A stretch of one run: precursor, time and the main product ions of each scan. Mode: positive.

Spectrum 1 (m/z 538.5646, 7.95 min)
59.0623 : 0.383
123.1226 : 0.021
195.0348 : 0.029
221.1516 : 0.064
282.2768 : 0.017
520.5093 : 0.047
521.4628 : 0.042
521.4886 : 0.047
521.5151 : 0.056
538.5642 : 1.000

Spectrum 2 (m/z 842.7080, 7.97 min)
184.0733 : 0.295
604.6089 : 0.044
652.5938 : 0.032
662.6515 : 0.032
766.6525 : 0.086
783.5646 : 0.033
784.5839 : 1.000
784.6698 : 0.038
824.6954 : 0.040
835.6632 : 0.123

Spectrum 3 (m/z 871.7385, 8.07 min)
184.0732 : 0.161
813.6840 : 1.000
871.7358 : 0.144

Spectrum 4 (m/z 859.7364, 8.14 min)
184.0729 : 0.189
801.6832 : 1.000
859.7299 : 0.129

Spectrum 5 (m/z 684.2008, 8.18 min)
207.0319 : 0.021
221.0834 : 0.043
223.0598 : 0.013
267.0045 : 0.017
281.0492 : 0.032
295.1017 : 0.014
341.0189 : 0.156
355.0733 : 0.112
359.0310 : 0.025
400.9816 : 0.021
429.0884 : 0.229
474.9992 : 0.014
489.0520 : 0.021
684.2029 : 1.000

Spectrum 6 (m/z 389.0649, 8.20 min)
116.9679 : 0.252
134.9783 : 0.036
195.0359 : 1.000
371.0530 : 0.197
389.0669 : 0.061

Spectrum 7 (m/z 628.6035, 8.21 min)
101.0602 : 0.038
250.2616 : 0.021
262.2545 : 0.184
264.2695 : 0.112
280.2555 : 0.019
280.2688 : 0.019
340.2932 : 0.025
371.0941 : 0.035
439.3806 : 0.047
570.3310 : 0.032
593.5258 : 0.027
610.5883 : 0.022
610.6249 : 0.033
628.5961 : 1.000

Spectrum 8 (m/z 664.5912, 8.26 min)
252.2666 : 0.051
264.2683 : 0.292
282.2791 : 0.033
337.2740 : 0.108
339.2901 : 0.151
365.3038 : 0.115
367.3206 : 0.110
552.3239 : 0.031
616.5988 : 0.100
628.6024 : 0.309
629.5468 : 0.823
646.6121 : 1.000
647.5522 : 0.153
664.5952 : 0.708

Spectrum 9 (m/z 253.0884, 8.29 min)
59.0631 : 0.427
116.9681 : 0.691
134.9776 : 0.048
195.0361 : 1.000
253.0889 : 0.109

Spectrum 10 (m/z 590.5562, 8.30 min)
59.0622 : 1.000
60.0673 : 0.103
221.1461 : 0.040
224.2385 : 0.196
236.2374 : 0.589
250.2531 : 0.487
254.2474 : 0.100
264.2672 : 0.175
340.3629 : 0.066
510.4383 : 0.061
572.5679 : 0.140
572.5851 : 0.032

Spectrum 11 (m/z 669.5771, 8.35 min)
59.0616 : 0.155
195.0376 : 0.086
651.6345 : 0.108
651.6746 : 0.026
652.4800 : 0.034
652.5836 : 0.034
669.5760 : 1.000

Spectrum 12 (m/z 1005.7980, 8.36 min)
184.0716 : 0.037
280.2628 : 0.041
282.2796 : 0.471
308.2960 : 0.341
310.3135 : 0.055
583.5103 : 0.131
609.5206 : 0.305
611.5347 : 0.037
748.5236 : 0.038
811.6166 : 0.222
837.6870 : 0.093
970.7540 : 0.035
988.7760 : 1.000
1005.8018 : 0.142

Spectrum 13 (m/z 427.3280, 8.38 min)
91.0586 : 0.010
118.9256 : 0.011
162.9443 : 0.058
162.9563 : 0.024
184.0716 : 0.036
222.0225 : 0.020
232.9903 : 0.080
264.2690 : 0.112
295.1983 : 0.012
344.9878 : 0.019
410.3843 : 0.028
410.4157 : 0.014
418.3228 : 0.242
427.3279 : 1.000

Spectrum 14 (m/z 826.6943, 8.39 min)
184.0731 : 0.355
654.6108 : 0.122
778.6072 : 0.253
815.6973 : 1.000
816.7040 : 0.089

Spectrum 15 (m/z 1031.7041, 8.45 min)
306.2805 : 0.074
308.2952 : 0.066
609.5187 : 0.031
611.5376 : 0.041
778.6089 : 0.122
837.6830 : 1.000
1014.7915 : 0.183
1031.7106 : 0.227

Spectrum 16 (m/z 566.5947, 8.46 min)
59.0643 : 0.253
97.0991 : 0.025
195.0352 : 0.076
295.2985 : 0.058
310.9955 : 0.045
311.2680 : 0.059
311.3092 : 0.045
372.0584 : 0.208
374.9386 : 0.033
476.3165 : 0.110
476.8140 : 0.018
549.5309 : 0.227
549.5502 : 0.039
566.6016 : 1.000

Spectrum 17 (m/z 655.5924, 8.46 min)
59.0628 : 0.269
265.2677 : 0.112
355.2882 : 0.105
356.2742 : 0.130
381.2931 : 0.101
409.3210 : 0.139
550.4829 : 0.121
592.6144 : 0.125
610.6160 : 0.127
620.5602 : 0.246
620.5876 : 0.160
637.6320 : 1.000
638.3193 : 0.217
655.5899 : 0.767

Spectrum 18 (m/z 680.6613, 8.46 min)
59.0632 : 0.095
264.2669 : 0.017
439.2069 : 0.017
486.9571 : 0.013
495.2704 : 0.075
551.3344 : 0.075
604.5932 : 0.024
607.3915 : 0.112
617.6144 : 0.013
662.6425 : 0.089
663.4536 : 0.398
680.6619 : 1.000

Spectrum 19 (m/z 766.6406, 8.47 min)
155.1073 : 0.032
184.0733 : 0.054
467.3727 : 0.733
493.3883 : 1.000
577.5204 : 0.769
581.5579 : 0.049
625.5238 : 0.035
749.6376 : 0.055

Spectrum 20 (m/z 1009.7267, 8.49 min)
184.0734 : 0.104
815.7004 : 1.000
1009.7332 : 0.221

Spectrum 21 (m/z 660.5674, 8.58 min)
195.0236 : 0.009
262.2531 : 0.051
283.2690 : 0.005
642.6275 : 0.031
643.4339 : 0.032
644.5856 : 0.063
660.5678 : 1.000

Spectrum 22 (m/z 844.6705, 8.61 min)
184.0729 : 0.112
185.0757 : 0.007
195.0364 : 0.044
196.0384 : 0.012
664.6512 : 0.009
784.5699 : 0.011
786.6016 : 0.120
792.6235 : 0.008
837.6800 : 0.039
844.6781 : 1.000

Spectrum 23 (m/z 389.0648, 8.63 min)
116.9682 : 0.263
134.9781 : 0.034
195.0363 : 1.000
371.0560 : 0.188
389.0664 : 0.071

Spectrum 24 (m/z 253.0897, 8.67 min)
59.0628 : 0.430
116.9679 : 0.675
134.9777 : 0.050
195.0358 : 1.000
253.0890 : 0.099

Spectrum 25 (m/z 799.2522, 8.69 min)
59.0632 : 0.036
184.0732 : 0.201
217.0169 : 0.547
393.0380 : 0.057
411.0457 : 1.000
587.0604 : 0.061
605.0723 : 0.362
799.2479 : 0.476

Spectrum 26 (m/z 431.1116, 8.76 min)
116.9676 : 0.129
134.9767 : 0.032
195.0360 : 0.562
237.0824 : 1.000
431.1133 : 0.089

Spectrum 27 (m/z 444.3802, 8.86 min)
59.0628 : 0.563
185.1128 : 0.089
250.1755 : 0.134
250.1875 : 0.100
299.1433 : 0.106
315.1733 : 0.075
347.3170 : 0.079
384.1958 : 0.064
384.2264 : 0.267
399.2489 : 0.160
426.3123 : 0.068
427.3071 : 0.257
427.3835 : 0.262
444.3803 : 1.000

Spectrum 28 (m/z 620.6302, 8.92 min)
59.0663 : 0.012
254.2931 : 0.012
266.2848 : 0.184
277.2121 : 0.026
354.3758 : 0.054
525.2111 : 0.040
537.2549 : 0.053
555.2664 : 0.018
602.5726 : 0.019
602.6183 : 0.202
602.6333 : 0.157
603.5623 : 0.061
603.6107 : 0.009
620.6303 : 1.000

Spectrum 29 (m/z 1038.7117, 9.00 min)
195.0359 : 0.597
371.0550 : 0.841
389.0644 : 1.000
844.6679 : 0.144
844.7238 : 0.077
985.7427 : 0.033
985.7654 : 0.035
1021.8139 : 0.052
1021.8476 : 0.045
1038.6989 : 0.078

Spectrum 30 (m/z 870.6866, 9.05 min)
184.0727 : 0.109
195.0358 : 0.046
237.0825 : 0.033
571.4431 : 0.005
573.4831 : 0.006
676.6410 : 0.008
810.6407 : 0.011
811.5959 : 0.010
812.6158 : 0.139
853.7117 : 0.016
870.6938 : 1.000

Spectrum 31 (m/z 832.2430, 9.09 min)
184.0754 : 0.033
221.0859 : 0.042
266.9989 : 0.021
281.0525 : 0.061
326.9685 : 0.016
341.0186 : 0.028
355.0695 : 0.219
369.1209 : 0.016
415.0341 : 0.024
429.0859 : 0.040
503.1063 : 0.040
577.1202 : 0.024
773.5024 : 0.016
832.2365 : 1.000

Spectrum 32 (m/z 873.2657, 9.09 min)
59.0636 : 0.065
184.0736 : 0.179
185.0820 : 0.009
195.0240 : 0.014
195.0407 : 0.079
815.6837 : 0.029
873.2614 : 1.000

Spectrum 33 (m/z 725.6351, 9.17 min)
59.0622 : 0.166
195.0356 : 0.041
397.3709 : 0.016
425.3715 : 0.033
542.4874 : 0.106
664.6567 : 0.018
666.4843 : 0.135
667.2517 : 0.014
680.7074 : 0.023
690.4772 : 0.014
690.4983 : 0.014
707.6650 : 0.019
708.5927 : 0.039
725.6343 : 1.000

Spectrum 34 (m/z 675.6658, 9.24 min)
360.3524 : 0.482
640.6279 : 1.000
675.6654 : 0.109

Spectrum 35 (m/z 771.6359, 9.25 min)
114.0929 : 0.278
184.0759 : 0.522
185.0807 : 0.115
195.0352 : 0.167
352.2165 : 0.751
431.2849 : 0.496
577.5759 : 0.101
611.8825 : 0.200
611.9141 : 0.104
640.6295 : 1.000
689.5828 : 0.166
711.5511 : 0.567
711.5762 : 0.187
753.5546 : 0.462

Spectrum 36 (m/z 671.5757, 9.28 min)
161.1313 : 0.040
201.1620 : 0.051
259.2324 : 0.052
303.2346 : 0.095
367.3338 : 0.036
369.3519 : 1.000
370.3428 : 0.031
398.3694 : 0.052
636.6079 : 0.178
640.6622 : 0.030
671.5757 : 0.935

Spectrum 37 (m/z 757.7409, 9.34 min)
83.0853 : 0.011
100.1126 : 0.269
184.0743 : 0.042
337.2444 : 0.091
338.2442 : 0.078
355.2540 : 0.021
356.2577 : 0.017
641.6406 : 0.008
696.5965 : 0.015
697.5894 : 0.269
757.7430 : 1.000

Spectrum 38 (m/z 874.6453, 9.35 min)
217.0176 : 0.444
680.6202 : 0.959
874.6486 : 1.000

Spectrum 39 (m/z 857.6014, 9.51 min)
59.0628 : 0.032
116.9730 : 0.025
184.0716 : 0.082
195.0354 : 0.583
663.5566 : 0.034
758.5837 : 0.021
762.5051 : 0.087
774.5427 : 0.046
791.5550 : 0.026
792.5537 : 0.097
822.6160 : 0.020
840.6736 : 0.030
840.7120 : 0.022
857.5980 : 1.000

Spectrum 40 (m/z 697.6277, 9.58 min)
59.0620 : 0.090
59.0780 : 0.012
354.1815 : 0.029
370.3559 : 0.060
680.4501 : 0.081
697.6320 : 1.000

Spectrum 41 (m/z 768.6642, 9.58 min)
151.0749 : 0.077
184.0728 : 0.134
191.1054 : 0.082
328.2667 : 0.057
369.3445 : 0.075
495.4188 : 0.060
533.4448 : 0.073
579.5488 : 0.058
627.5401 : 0.128
709.5194 : 0.064
750.7351 : 0.372
751.6274 : 0.141
751.6586 : 0.130
768.6753 : 1.000

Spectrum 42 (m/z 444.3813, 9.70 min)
59.0635 : 0.394
59.0732 : 0.053
89.0584 : 0.053
100.1118 : 0.042
145.0849 : 0.067
185.1098 : 0.114
185.1237 : 0.028
195.0385 : 0.088
250.1874 : 0.308
384.2144 : 0.300
409.3781 : 0.056
427.2432 : 0.029
427.3001 : 0.058
444.3815 : 1.000

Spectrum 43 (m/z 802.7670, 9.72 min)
184.0742 : 0.373
264.2669 : 0.158
502.4967 : 0.220
503.4071 : 0.136
505.4221 : 0.174
520.5149 : 0.112
522.5299 : 0.187
535.4677 : 0.143
547.4745 : 0.107
573.4854 : 0.119
601.5195 : 0.284
784.7488 : 1.000
800.0941 : 0.091
802.7670 : 0.713

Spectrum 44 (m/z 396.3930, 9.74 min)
55.0555 : 0.044
59.0628 : 0.892
101.0624 : 0.273
119.0742 : 0.052
149.0227 : 1.000
195.0383 : 0.050
249.0902 : 0.056
261.1492 : 0.249
293.9460 : 0.081
333.2836 : 0.086
379.2025 : 0.081
379.2255 : 0.305
379.2484 : 0.285
379.2675 : 0.069

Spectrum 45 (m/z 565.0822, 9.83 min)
116.9687 : 0.031
195.0358 : 0.296
310.9934 : 0.068
329.0103 : 0.142
371.0569 : 1.000
565.0856 : 0.102

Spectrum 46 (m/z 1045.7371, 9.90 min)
116.9680 : 0.047
195.0359 : 0.935
1045.7418 : 1.000

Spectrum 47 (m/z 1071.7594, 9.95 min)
116.9678 : 0.044
195.0361 : 0.956
597.4854 : 0.048
599.5015 : 0.052
1071.7534 : 1.000

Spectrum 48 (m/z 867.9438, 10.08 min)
535.4672 : 1.000
561.4905 : 0.697
563.7921 : 0.773
564.7977 : 0.349
564.8218 : 0.522
565.7983 : 0.628
571.4691 : 0.168
575.5118 : 0.380
579.5464 : 0.423
580.5319 : 0.509
601.5082 : 0.173
611.8729 : 0.305
612.8989 : 0.218
850.8260 : 0.462

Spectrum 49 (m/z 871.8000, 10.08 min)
261.2222 : 0.096
571.4732 : 0.193
572.4764 : 0.372
573.4879 : 0.685
574.4907 : 0.979
575.5034 : 0.611
576.5063 : 0.893
597.4882 : 0.420
598.4915 : 0.783
599.5043 : 0.403
600.5067 : 0.759
602.5239 : 0.157
836.7208 : 0.165
854.7307 : 1.000

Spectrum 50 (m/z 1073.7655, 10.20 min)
116.9686 : 0.043
195.0354 : 1.000
878.7284 : 0.036
879.7326 : 0.203
1073.7692 : 0.950

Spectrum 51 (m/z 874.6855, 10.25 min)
573.4879 : 0.119
574.4916 : 0.418
575.4991 : 0.723
576.5063 : 1.000
577.5097 : 0.968
578.5226 : 0.153
579.5254 : 0.153
599.5047 : 0.211
600.5076 : 0.721
601.5112 : 0.826
602.5233 : 0.326
603.5259 : 0.384
839.7380 : 0.083
857.7513 : 0.734

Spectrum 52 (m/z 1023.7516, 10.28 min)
116.9677 : 0.046
195.0360 : 1.000
873.7759 : 0.034
927.7371 : 0.124
1006.6948 : 0.038
1023.7555 : 0.884

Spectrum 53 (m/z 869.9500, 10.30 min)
561.4881 : 0.935
563.5024 : 1.000
570.5637 : 0.249
572.5754 : 0.576
573.4781 : 0.171
573.5016 : 0.155
575.5013 : 0.857
577.5202 : 0.201
587.5048 : 0.604
589.5193 : 0.493
601.5221 : 0.894
811.5959 : 0.155
852.7235 : 0.225
852.8126 : 0.178

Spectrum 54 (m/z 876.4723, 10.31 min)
575.4932 : 0.363
576.4994 : 0.678
577.5093 : 1.000
578.5146 : 0.848
579.5187 : 0.716
580.5255 : 0.344
600.5067 : 0.154
601.5095 : 0.470
602.5143 : 0.749
603.5189 : 0.541
604.5284 : 0.230
605.5367 : 0.161
858.7587 : 0.136
859.7504 : 0.626

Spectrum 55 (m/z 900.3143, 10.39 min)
576.5061 : 0.150
577.5181 : 0.500
578.5231 : 1.000
579.5244 : 0.315
599.5038 : 0.261
600.5075 : 0.567
601.5156 : 0.400
602.5200 : 0.362
603.5292 : 0.252
604.5388 : 0.193
626.5209 : 0.344
627.5305 : 0.134
882.7634 : 0.276
883.7650 : 0.272

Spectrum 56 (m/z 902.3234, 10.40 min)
578.5183 : 0.060
579.5231 : 0.121
580.5312 : 0.057
597.8642 : 0.631
600.4999 : 0.052
601.5085 : 0.084
602.5203 : 0.167
603.5289 : 0.109
604.5335 : 0.115
605.5510 : 0.056
613.8948 : 0.256
884.7679 : 0.076
885.7640 : 0.059
902.3207 : 1.000

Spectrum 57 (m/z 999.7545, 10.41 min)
116.9667 : 0.089
143.1187 : 0.070
195.0363 : 1.000
575.4979 : 0.045
575.5072 : 0.149
652.5342 : 0.077
654.5541 : 0.048
853.7127 : 0.082
853.7581 : 0.055
879.7463 : 0.100
939.7075 : 0.046
939.7571 : 0.179
982.6769 : 0.111
982.7344 : 0.124

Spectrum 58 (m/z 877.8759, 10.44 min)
575.5023 : 0.123
576.5076 : 0.484
577.5118 : 0.948
578.5172 : 1.000
579.5266 : 0.696
580.5288 : 0.532
601.5192 : 0.089
602.5236 : 0.392
603.5269 : 0.840
604.5308 : 0.738
605.5422 : 0.119
606.5447 : 0.105
842.7611 : 0.032
860.7706 : 0.219

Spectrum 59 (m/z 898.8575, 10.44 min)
203.1791 : 0.047
269.2267 : 0.050
287.2370 : 0.091
313.2735 : 0.058
339.2900 : 0.061
551.5020 : 0.040
575.5019 : 0.084
577.5193 : 1.000
597.4880 : 0.042
599.5041 : 0.438
601.5201 : 0.221
603.5341 : 0.128
625.5187 : 0.320
881.7603 : 0.276

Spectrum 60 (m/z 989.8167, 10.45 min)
59.0631 : 0.032
132.1048 : 0.037
133.0716 : 0.022
133.0977 : 0.031
575.4988 : 0.047
641.5190 : 0.031
906.7703 : 0.024
907.7664 : 0.247
929.7186 : 0.317
930.7144 : 0.046
930.7722 : 0.095
972.6348 : 0.037
972.8410 : 0.065
989.8290 : 1.000

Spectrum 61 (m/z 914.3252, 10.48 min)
608.8603 : 0.053
609.8691 : 0.535
610.8756 : 0.582
611.8811 : 0.455
612.8872 : 0.257
613.8929 : 0.103
914.3292 : 1.000

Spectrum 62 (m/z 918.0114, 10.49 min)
611.8878 : 0.044
612.8877 : 0.359
613.8922 : 1.000
614.9002 : 0.240

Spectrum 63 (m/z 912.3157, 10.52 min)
264.2680 : 0.018
591.5341 : 0.082
607.8538 : 0.203
608.8591 : 0.238
609.8666 : 0.204
610.8745 : 0.155
611.8809 : 0.111
612.8861 : 0.070
613.5170 : 0.029
613.8886 : 0.028
625.5165 : 0.024
894.8663 : 0.113
895.7775 : 0.022
912.3168 : 1.000

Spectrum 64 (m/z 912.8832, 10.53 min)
264.2681 : 0.132
591.5341 : 0.566
608.8591 : 0.242
609.8645 : 0.251
610.8741 : 0.215
611.8770 : 0.138
612.8865 : 0.080
613.5170 : 0.168
614.6222 : 0.148
615.5361 : 0.065
625.5192 : 0.143
630.6210 : 0.101
894.8641 : 1.000
895.7746 : 0.150

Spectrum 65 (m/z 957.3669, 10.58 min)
59.0636 : 0.062
577.5169 : 0.052
603.5228 : 0.019
632.6423 : 0.016
675.5351 : 0.024
940.8927 : 0.015
957.3660 : 1.000

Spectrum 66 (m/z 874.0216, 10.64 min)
574.4970 : 0.372
574.5974 : 0.242
575.5062 : 1.000
576.5027 : 0.791
576.5946 : 0.249
577.5236 : 0.848
600.5038 : 0.520
601.5040 : 0.251
601.5327 : 0.260
602.5056 : 0.247
603.5364 : 0.274
855.7512 : 0.326
856.7612 : 0.424
856.8425 : 0.695

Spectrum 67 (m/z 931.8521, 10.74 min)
601.5203 : 0.064
602.5237 : 0.102
603.5323 : 0.013
606.5477 : 0.017
608.5657 : 0.011
628.5407 : 0.011
629.5360 : 0.020
630.5477 : 0.029
631.5636 : 0.067
632.5682 : 0.111
633.5823 : 0.044
634.5845 : 0.077
914.8186 : 0.052
931.8486 : 1.000

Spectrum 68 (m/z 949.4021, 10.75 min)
612.8895 : 0.172
613.8942 : 0.109
643.9253 : 0.022
643.9486 : 0.011
644.9392 : 0.367
645.9479 : 0.172
646.9426 : 0.020
949.4067 : 1.000

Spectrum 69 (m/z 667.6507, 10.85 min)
369.3524 : 0.748
370.3560 : 1.000

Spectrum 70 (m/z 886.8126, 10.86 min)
563.5385 : 0.080
577.5209 : 0.288
579.5351 : 0.291
587.5410 : 0.602
589.5560 : 1.000
591.5731 : 0.170
599.5055 : 0.093
601.5184 : 0.211
605.5489 : 0.277
613.5560 : 0.210
615.5706 : 0.056
641.5918 : 0.050
869.7974 : 0.249
869.8256 : 0.088

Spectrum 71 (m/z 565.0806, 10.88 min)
195.0364 : 0.244
310.9959 : 0.063
329.0078 : 0.116
371.0556 : 1.000
565.0812 : 0.063

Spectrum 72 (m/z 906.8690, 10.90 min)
577.5181 : 0.409
578.5215 : 0.037
579.5238 : 0.036
603.5327 : 0.120
604.5363 : 0.407
605.5433 : 0.624
606.5540 : 0.639
607.5590 : 1.000
608.5695 : 0.036
609.5723 : 0.043
632.5695 : 0.045
633.5804 : 0.331
889.8165 : 0.052

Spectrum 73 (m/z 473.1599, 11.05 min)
59.0661 : 0.054
116.9685 : 0.164
134.9779 : 0.038
195.0360 : 0.826
237.0831 : 1.000
279.0934 : 0.248
473.1560 : 0.179

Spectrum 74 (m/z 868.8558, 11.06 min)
579.5360 : 0.240
580.5396 : 0.906
581.5430 : 1.000

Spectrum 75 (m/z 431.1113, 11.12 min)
116.9682 : 0.149
195.0359 : 0.675
237.0831 : 1.000
431.1091 : 0.084

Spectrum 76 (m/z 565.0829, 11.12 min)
195.0360 : 0.255
310.9988 : 0.065
329.0059 : 0.149
371.0555 : 1.000
565.0819 : 0.108

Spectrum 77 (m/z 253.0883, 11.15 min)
59.0631 : 0.410
116.9684 : 0.631
134.9787 : 0.052
195.0366 : 1.000
253.0901 : 0.116

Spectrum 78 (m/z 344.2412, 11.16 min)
152.0613 : 0.054
153.0710 : 0.031
215.0273 : 0.069
233.0357 : 0.038
233.1883 : 0.032
240.1606 : 0.056
251.0472 : 0.044
251.1987 : 0.040
308.2228 : 0.060
326.2325 : 0.109
327.0779 : 1.000
327.2050 : 0.102
344.2368 : 0.120

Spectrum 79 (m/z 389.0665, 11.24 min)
116.9678 : 0.264
134.9783 : 0.040
195.0361 : 1.000
371.0549 : 0.181
389.0665 : 0.062

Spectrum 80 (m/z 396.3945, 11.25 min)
59.0625 : 1.000
101.0600 : 0.265
149.0227 : 0.606
217.1432 : 0.064
249.0702 : 0.068
261.1539 : 0.076
307.2119 : 0.081
325.2198 : 0.119
343.2345 : 0.188
378.1976 : 0.096
379.2141 : 0.428
379.2527 : 0.223
379.3209 : 0.082
396.4002 : 0.320

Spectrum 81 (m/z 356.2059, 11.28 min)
81.0703 : 0.026
98.1006 : 0.019
114.0919 : 0.031
121.1034 : 0.021
177.0938 : 0.019
185.0832 : 0.020
195.0332 : 0.048
253.1459 : 0.113
304.3065 : 0.025
321.3224 : 0.035
322.3232 : 0.079
338.2000 : 0.045
339.3468 : 0.506
356.2040 : 1.000

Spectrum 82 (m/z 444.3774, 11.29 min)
59.0628 : 0.552
185.1139 : 0.064
250.1754 : 0.100
257.0014 : 0.101
315.1823 : 0.084
347.3070 : 0.088
384.1725 : 0.093
384.1960 : 0.062
427.3318 : 0.163
427.3745 : 0.286
444.3806 : 1.000

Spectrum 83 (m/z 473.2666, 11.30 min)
59.0622 : 0.135
116.9673 : 0.156
134.9765 : 0.034
195.0354 : 0.933
237.0824 : 1.000
279.0933 : 0.211
473.2649 : 0.834

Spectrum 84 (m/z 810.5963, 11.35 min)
184.0725 : 0.114
523.4736 : 0.014
537.4887 : 0.064
551.5007 : 0.037
565.5148 : 0.014
627.5313 : 0.008
751.5206 : 0.017
751.5786 : 0.009
810.5973 : 1.000

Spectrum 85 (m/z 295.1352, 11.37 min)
116.9677 : 0.456
134.9781 : 0.055
195.0356 : 0.837
237.0829 : 1.000
295.1353 : 0.040

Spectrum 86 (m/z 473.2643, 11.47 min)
59.0621 : 0.165
116.9670 : 0.179
134.9785 : 0.036
195.0351 : 0.876
237.0818 : 1.000
279.0931 : 0.164
388.2170 : 0.031
413.0790 : 0.032
437.1568 : 0.032
473.2654 : 0.725

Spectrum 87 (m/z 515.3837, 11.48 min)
59.0620 : 0.129
195.0357 : 0.365
217.0161 : 0.093
237.0801 : 0.601
238.9996 : 0.203
299.1069 : 0.089
321.2452 : 0.125
437.2160 : 0.135
454.9983 : 0.170
455.0165 : 0.324
455.2094 : 0.082
455.2299 : 0.154
498.4622 : 0.172
515.3884 : 1.000

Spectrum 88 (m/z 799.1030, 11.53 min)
217.0174 : 0.570
411.0474 : 1.000
587.0660 : 0.046
605.0767 : 0.287
799.1057 : 0.163

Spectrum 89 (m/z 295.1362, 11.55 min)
116.9679 : 0.475
134.9779 : 0.049
195.0358 : 0.835
237.0833 : 1.000
295.1378 : 0.046

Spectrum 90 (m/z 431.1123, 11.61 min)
116.9676 : 0.146
195.0356 : 0.636
237.0829 : 1.000
431.1112 : 0.091

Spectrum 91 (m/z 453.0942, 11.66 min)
217.0169 : 0.328
259.0646 : 1.000
332.9561 : 0.030
453.0963 : 0.352

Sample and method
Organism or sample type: Homo sapiens
Material: serum
Time: 3 months
Treatment: aromatase inhibitor therapy
Method: positive mode
Clinical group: no significant arthralgia, stayed on therapy
Dataset: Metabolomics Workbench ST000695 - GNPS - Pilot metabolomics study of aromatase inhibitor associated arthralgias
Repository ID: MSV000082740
